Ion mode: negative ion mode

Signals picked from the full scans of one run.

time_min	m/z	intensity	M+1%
6.77	173.878	1.6e1	-
6.77	791.273	5.1e0	-
6.78	146.940	2.3e1	-
6.78	162.985	1.9e1	-
6.78	693.313	6.1e0	-
6.79	115.922	2.7e1	-
6.79	262.859	9.1e0	-
6.80	122.901	4.1e0	-
6.81	134.988	1.7e1	-
6.81	665.317	6.1e0	-
6.82	145.934	1.9e1	-
6.84	103.926	1.6e1	-
6.86	162.899	9.1e0	-
6.86	218.866	7.1e0	-
6.87	677.129	1.5e1	-
6.87	134.895	1.0e1	-
6.88	603.338	2.1e1	-
6.88	129.939	4.1e0	-
6.89	102.953	3.1e1	-
6.89	118.946	5.8e0	-
6.89	127.948	4.1e0	-
6.90	749.377	9.1e0	-
6.91	117.928	1.6e1	-
6.91	125.934	1.0e1	-
6.91	172.862	6.3e0	-
6.91	104.930	6.1e0	-
6.91	133.018	4.5e0	-
6.92	262.865	1.0e1	-
6.92	135.898	7.1e0	-
6.93	135.902	8.1e0	-
6.93	127.875	5.1e0	-
6.94	659.279	2.4e1	-
6.94	178.978	1.1e1	-
6.95	206.980	2.4e1	-
6.95	173.877	1.7e1	-
6.95	190.932	1.2e1	-
6.95	101.942	9.3e0	-
6.95	165.906	5.1e0	-
6.96	707.296	1.1e1	-
6.97	643.278	7.1e0	-
